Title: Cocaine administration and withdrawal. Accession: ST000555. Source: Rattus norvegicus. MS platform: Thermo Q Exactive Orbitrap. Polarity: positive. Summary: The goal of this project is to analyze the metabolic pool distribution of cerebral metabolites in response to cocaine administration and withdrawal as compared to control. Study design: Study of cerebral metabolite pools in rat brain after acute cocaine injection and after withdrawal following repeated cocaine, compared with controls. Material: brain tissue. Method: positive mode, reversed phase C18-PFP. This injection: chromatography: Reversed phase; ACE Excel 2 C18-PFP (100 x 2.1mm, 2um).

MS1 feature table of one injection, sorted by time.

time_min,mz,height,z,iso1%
4.73,513.8,5.9e4,-,-
4.73,610.6,5.6e4,-,-
4.73,518.7,4.2e4,-,-
4.73,98.0,4.0e4,-,-
4.73,519.6,3.2e4,-,-
4.74,634.9,9.2e4,-,-
4.74,535.7,7.5e4,-,-
4.74,188.1,6.4e4,-,-
4.74,624.6,6.3e4,1,15
4.74,533.0,6.3e4,-,-
4.74,524.8,6.2e4,-,-
4.74,782.0,6.1e4,-,-
4.74,793.3,5.6e4,-,-
4.74,615.6,5.5e4,-,-
4.74,529.2,4.7e4,-,-
4.74,525.7,4.4e4,-,-
4.75,543.2,1.0e5,-,-
4.75,633.3,6.8e4,-,-
4.75,534.6,6.5e4,-,-
4.75,260.1,6.5e4,-,-
4.75,643.7,6.0e4,-,-
4.75,640.2,5.4e4,1,33
4.75,804.2,3.7e4,-,-
4.75,541.0,3.6e4,-,-
4.75,531.1,3.6e4,-,-
4.75,526.2,3.1e4,-,-
4.75,542.3,1.4e5,-,-
4.75,647.1,1.1e5,1,41
4.75,95.9,1.1e5,-,-
4.75,550.5,9.6e4,1,29
4.75,655.9,8.0e4,1,46
4.75,649.0,7.9e4,-,-
4.75,539.4,7.8e4,-,-
4.75,536.5,7.0e4,-,-
4.75,547.1,6.3e4,-,-
4.75,652.4,6.2e4,-,-
4.75,538.2,4.1e4,-,-
4.75,541.4,3.7e4,-,-
4.75,642.0,3.5e4,-,-
4.75,176.2,3.5e4,-,-
4.76,549.6,1.3e5,-,-
4.76,556.9,1.2e5,-,-
4.76,557.7,1.2e5,-,-
4.76,244.2,9.2e4,-,-
4.76,664.7,9.1e4,1,54
4.76,657.9,7.0e4,-,-
4.76,645.5,5.7e4,-,-
4.76,548.5,5.5e4,-,-
4.76,561.4,5.2e4,-,-
4.76,659.9,3.3e4,-,-
4.77,565.1,1.3e5,1,42
4.77,673.7,1.1e5,-,-
4.77,187.0,8.8e4,-,-
4.77,379.2,8.1e4,1,25
4.77,268.2,5.6e4,-,-
4.77,558.4,5.5e4,1,44
4.77,661.2,4.6e4,-,-
4.77,554.9,4.6e4,-,-
4.77,401.4,4.3e4,-,-
4.77,669.7,3.5e4,-,-
4.77,563.2,3.5e4,-,-
4.77,568.8,3.2e4,-,-
4.77,562.2,3.2e4,-,-
4.77,564.3,1.3e5,-,-
4.77,571.7,1.0e5,-,-
4.77,572.4,7.9e4,-,-
4.77,395.3,7.6e4,-,-
4.77,554.3,5.6e4,-,-
4.77,573.3,5.1e4,-,-
4.77,272.1,4.1e4,-,-
4.77,569.3,3.6e4,-,-
4.77,576.3,3.5e4,-,-
4.77,683.2,3.5e4,-,-
4.77,668.6,3.2e4,-,-
4.78,579.9,6.3e4,1,58
4.78,426.0,6.0e4,1,37
4.78,578.9,4.9e4,-,-
4.78,692.0,4.7e4,-,-
4.78,593.3,4.7e4,-,-
4.78,691.0,4.6e4,-,-
4.78,693.0,4.1e4,1,34
4.78,578.1,3.6e4,-,-
4.78,506.1,3.6e4,-,-
4.78,583.3,3.5e4,1,47
4.79,586.2,8.0e4,-,-
4.79,587.1,6.3e4,-,-
4.79,594.3,5.6e4,1,43
4.79,282.3,3.8e4,-,-
4.79,708.7,3.8e4,-,-
4.79,358.3,3.7e4,-,-
4.79,585.0,3.3e4,-,-
4.79,590.7,3.3e4,-,-
4.80,175.0,5.6e4,-,-
4.80,600.8,5.0e4,1,54
4.80,608.7,4.4e4,-,-
4.80,338.0,7.2e4,-,-
4.82,409.2,6.7e4,1,33
4.82,155.1,5.3e4,-,-
4.84,207.0,1.1e5,-,-
4.86,242.1,5.7e4,-,-
4.87,348.1,4.2e4,-,-
4.87,219.1,4.2e4,-,-
4.88,284.1,4.5e4,-,-
4.89,206.3,8.8e4,-,-
4.89,218.1,5.5e4,-,-
4.90,392.2,3.1e4,-,-
4.90,172.3,7.2e4,-,-
4.91,230.1,4.7e4,-,-
4.92,343.8,8.5e4,-,-
4.92,183.2,7.0e4,-,-
4.92,345.9,6.9e4,-,-
4.92,329.1,5.9e4,-,-
4.92,327.1,5.5e4,-,-
4.93,310.3,4.8e4,-,-
4.93,292.2,3.9e4,-,-
4.93,349.2,3.1e4,-,-
4.93,406.0,3.0e4,-,-
4.94,293.8,1.0e5,-,-
4.94,253.2,8.6e4,-,-
4.94,263.0,7.9e4,-,-
4.94,376.3,7.2e4,1,29
4.94,271.0,6.8e4,-,-
4.94,405.5,6.7e4,1,33
4.94,265.0,5.2e4,-,-
4.94,275.0,4.3e4,-,-
4.94,345.2,4.2e4,-,-
4.94,272.1,4.1e4,-,-
4.94,365.1,4.1e4,-,-
4.94,390.2,4.0e4,-,-
4.94,414.5,3.9e4,-,-
4.94,374.1,3.9e4,-,-
4.94,416.4,3.4e4,-,-
4.95,270.1,1.1e5,-,-
4.95,506.0,6.3e4,-,-
4.95,415.4,6.0e4,-,-
4.95,113.2,3.2e4,-,-
4.96,244.1,6.4e4,-,-
4.97,206.9,4.6e4,-,-
4.97,464.2,3.2e4,-,-
4.97,268.1,8.6e4,-,-
4.97,505.5,5.9e4,-,-
4.97,500.2,3.7e4,1,51
4.98,299.2,5.5e4,-,-
4.98,489.2,3.3e4,-,-
4.99,201.0,9.1e4,-,-
4.99,95.5,6.5e4,-,-
4.99,238.1,3.2e4,-,-
5.00,451.2,7.6e4,1,34
5.00,473.4,5.6e4,-,-
5.00,350.2,3.3e4,-,-
5.00,498.2,1.0e5,1,39
5.00,343.3,6.3e4,-,-
5.00,231.2,6.3e4,-,-
5.00,338.2,5.4e4,-,-
5.00,467.3,4.6e4,-,-
5.00,466.1,3.2e4,-,-
5.00,394.2,3.2e4,-,-
5.00,503.4,3.1e4,-,-
5.01,250.1,4.5e4,-,-
5.01,247.3,3.6e4,-,-
5.02,255.1,3.5e4,-,-
5.02,304.1,4.0e4,-,-
5.02,233.2,4.0e4,-,-
5.02,309.2,3.7e4,-,-
5.03,196.8,1.2e5,-,-
5.03,232.1,1.0e5,-,-
5.03,326.3,1.0e5,-,-
5.03,215.2,8.6e4,-,-
5.03,269.1,6.1e4,-,-
5.03,264.0,6.1e4,-,-
5.03,262.1,6.0e4,-,-
5.03,327.5,4.2e4,-,-
5.03,283.3,3.3e4,-,-
5.03,214.2,3.3e4,-,-
5.04,326.5,9.1e4,-,-
5.04,221.2,4.9e4,-,-
5.05,300.2,1.3e5,-,-
5.05,258.0,9.7e4,-,-
5.05,294.1,9.5e4,-,-
5.05,299.3,9.1e4,-,-
5.05,254.1,7.8e4,-,-
5.05,305.2,6.0e4,-,-
5.05,332.1,5.8e4,-,-
5.05,237.1,5.4e4,-,-
5.05,241.1,5.1e4,-,-
5.05,337.2,3.7e4,-,-
5.05,293.2,4.7e4,-,-
5.06,447.1,4.7e4,1,43
5.06,286.1,3.8e4,-,-
5.06,599.1,3.4e4,-,-
5.07,271.2,1.1e5,-,-
5.07,248.2,8.4e4,-,-
5.07,295.2,4.9e4,-,-
5.07,563.4,4.3e4,-,-
5.07,558.2,3.8e4,-,-
5.07,526.3,3.7e4,1,43
5.07,429.3,3.7e4,-,-
5.07,335.2,1.4e5,1,28
5.07,239.2,8.0e4,-,-
5.07,216.2,5.8e4,-,-
5.08,389.2,6.8e4,-,-
5.08,339.3,6.5e4,-,-
5.09,105.1,6.3e4,-,-
5.09,391.1,4.2e4,-,-
5.10,284.1,1.3e5,-,-
5.10,519.9,9.1e4,1,34
5.10,525.3,5.0e4,-,-
5.10,400.4,1.4e5,1,30
5.10,454.0,8.0e4,1,44
5.10,302.1,5.2e4,-,-
5.10,554.2,3.6e4,-,-
5.11,267.2,1.3e5,-,-
5.11,539.4,5.5e4,-,-
5.11,268.3,5.4e4,-,-
5.11,545.5,4.9e4,-,-
5.11,503.2,4.1e4,-,-
5.11,459.3,3.5e4,-,-
5.11,546.5,3.1e4,-,-
5.11,370.5,3.1e4,-,-
5.12,426.4,1.1e5,-,-
5.12,570.2,1.0e5,1,29
5.12,325.2,9.0e4,-,-
5.12,254.2,3.7e4,-,-
5.13,341.3,3.8e4,-,-
5.13,388.2,3.3e4,-,-
5.13,228.4,1.3e5,-,-
5.13,282.6,5.7e4,-,-
5.13,510.5,3.1e4,-,-
5.13,417.3,3.0e4,-,-
5.14,244.1,1.1e5,-,-
5.14,251.2,8.5e4,-,-
5.14,329.3,5.4e4,-,-
5.14,276.2,4.8e4,-,-
5.14,252.2,3.3e4,-,-
5.14,318.1,3.3e4,-,-
5.15,243.2,8.9e4,-,-
5.15,277.1,7.2e4,-,-
5.15,259.3,6.4e4,-,-
5.15,351.2,4.3e4,-,-
5.15,616.1,3.3e4,-,-
5.15,328.3,3.1e4,-,-
5.16,225.2,7.5e4,-,-
5.16,428.4,6.3e4,1,38
5.16,265.2,6.3e4,-,-
5.16,327.3,5.0e4,-,-
5.16,209.2,4.3e4,-,-
5.16,353.5,7.3e4,-,-
5.16,236.1,6.1e4,-,-
5.16,646.2,4.7e4,-,-
5.16,344.1,4.1e4,-,-
5.16,377.2,3.9e4,-,-
5.16,382.3,3.1e4,-,-
5.17,647.1,1.2e5,1,35
5.17,383.1,8.8e4,-,-
5.17,96.2,8.7e4,-,-
5.17,669.4,6.7e4,1,31
5.17,322.3,5.9e4,-,-
5.17,345.3,5.2e4,-,-
5.17,597.7,3.9e4,-,-
5.17,471.3,3.6e4,-,-
5.17,489.0,3.3e4,-,-
5.17,595.3,3.1e4,-,-
5.17,213.2,5.3e4,-,-
5.17,468.3,4.1e4,-,-
5.17,574.2,3.5e4,-,-
5.17,579.3,3.2e4,-,-
5.18,320.0,8.1e4,-,-
5.18,296.1,7.4e4,-,-
5.18,294.0,7.0e4,-,-
5.18,466.3,5.2e4,-,-
5.18,343.3,4.5e4,-,-
5.18,650.4,3.7e4,1,67
5.18,298.2,3.6e4,-,-
5.18,321.1,3.3e4,-,-
5.19,297.2,9.0e4,-,-
5.20,613.3,7.1e4,-,-
5.20,387.3,3.5e4,-,-
5.20,617.6,3.0e4,-,-
5.20,612.3,1.1e5,-,-
5.20,642.2,9.8e4,1,38
5.20,456.4,4.4e4,-,-
5.20,431.4,3.2e4,-,-
5.20,610.3,3.2e4,-,-
5.21,249.2,6.7e4,-,-
5.21,533.5,3.9e4,1,50
5.21,534.1,3.7e4,-,-
5.21,193.2,3.3e4,-,-
5.22,95.7,3.9e4,-,-
5.22,608.3,3.8e4,-,-
5.23,360.1,7.8e4,-,-
5.23,365.3,4.4e4,-,-
5.24,284.0,1.4e5,1,28
5.24,314.1,9.2e4,-,-
5.24,423.1,5.1e4,-,-
5.24,319.2,4.3e4,-,-
5.24,315.1,3.5e4,-,-
5.24,282.2,3.4e4,-,-
5.24,268.2,7.9e4,-,-
5.24,262.1,6.9e4,-,-
5.24,255.3,5.9e4,-,-
5.25,737.6,3.8e4,-,-
5.25,613.0,3.6e4,-,-
5.25,441.2,3.5e4,-,-
5.26,461.3,1.0e5,1,27
5.26,301.2,9.2e4,-,-
5.26,420.2,4.5e4,-,-
5.26,429.3,4.4e4,-,-
5.26,422.2,4.4e4,-,-
5.26,463.3,4.1e4,-,-
5.26,476.3,3.3e4,-,-
5.26,419.1,3.3e4,-,-
5.26,507.9,3.3e4,-,-
5.26,425.2,3.2e4,-,-
5.27,445.4,4.8e4,-,-
5.27,646.3,4.4e4,-,-
5.27,421.4,4.1e4,-,-
5.27,392.3,3.7e4,-,-
5.27,149.1,4.5e4,-,-
5.27,654.3,3.4e4,-,-
5.28,299.3,6.1e4,-,-
5.28,278.5,5.1e4,-,-
5.28,191.2,4.7e4,-,-
5.28,616.5,3.4e4,-,-
5.29,282.6,4.7e4,-,-
5.29,538.2,4.3e4,-,-
5.29,399.2,5.4e4,-,-
5.31,195.1,3.5e4,-,-
5.31,594.7,3.3e4,-,-
5.31,358.0,3.2e4,-,-
5.31,101.2,1.4e5,-,-
5.31,340.2,7.0e4,-,-
5.31,345.3,5.5e4,-,-
5.31,523.8,4.8e4,-,-
5.31,282.9,4.4e4,-,-
5.31,619.6,3.9e4,-,-
5.32,522.8,6.4e4,-,-
5.32,310.2,4.8e4,-,-
5.32,264.1,4.0e4,-,-
5.32,308.1,3.9e4,-,-
5.32,274.2,3.8e4,-,-
5.32,786.2,3.6e4,1,52
5.33,256.5,5.7e4,-,-
5.33,907.9,3.3e4,-,-
5.33,401.3,3.2e4,-,-
5.34,257.0,8.5e4,-,-
5.34,295.2,6.3e4,-,-
5.34,273.1,5.2e4,-,-
5.34,207.2,4.5e4,-,-
5.34,539.4,3.6e4,-,-
5.34,428.1,3.4e4,-,-
5.34,893.6,3.3e4,-,-
5.34,265.2,3.1e4,-,-
5.34,718.3,4.8e4,-,-
5.35,294.1,3.2e4,-,-
5.35,396.3,3.1e4,-,-
5.36,551.9,6.6e4,-,-
5.36,287.1,5.1e4,-,-
5.36,662.4,4.0e4,-,-
5.36,357.2,3.7e4,-,-
5.36,577.6,3.3e4,-,-
5.36,440.2,3.2e4,-,-
5.36,332.1,3.2e4,-,-
5.36,312.2,6.0e4,-,-
5.36,309.2,5.0e4,-,-
5.36,303.3,3.8e4,-,-
5.36,317.3,3.4e4,-,-
5.36,630.4,3.3e4,-,-
5.36,489.2,3.1e4,-,-
5.37,444.2,5.5e4,-,-
5.37,356.1,4.8e4,-,-
5.37,488.3,4.7e4,-,-
5.37,405.3,4.7e4,-,-
5.37,576.3,4.6e4,-,-
5.37,532.3,4.4e4,-,-
5.37,620.4,4.0e4,-,-
5.38,637.5,6.8e4,-,-
5.38,564.3,6.0e4,-,-
5.38,638.3,5.6e4,-,-
5.38,537.3,3.3e4,-,-
5.39,236.3,8.4e4,-,-
5.39,500.2,8.1e4,-,-
5.39,244.2,7.8e4,-,-
5.39,228.3,4.3e4,-,-
5.39,517.3,3.9e4,-,-
5.39,881.8,3.6e4,-,-
5.39,497.2,8.3e4,-,-
5.39,501.3,5.9e4,-,-
5.39,548.0,5.6e4,-,-
5.39,237.1,5.0e4,-,-
5.39,535.3,4.8e4,-,-
5.39,245.2,4.1e4,-,-
5.39,471.4,3.4e4,-,-
5.39,254.3,3.3e4,-,-
5.40,533.5,1.3e5,1,36
5.40,518.5,5.3e4,-,-
5.40,498.2,4.6e4,-,-
5.40,464.4,4.5e4,-,-
5.40,907.5,4.3e4,-,-
5.40,96.1,3.4e4,-,-
5.40,628.2,3.3e4,-,-
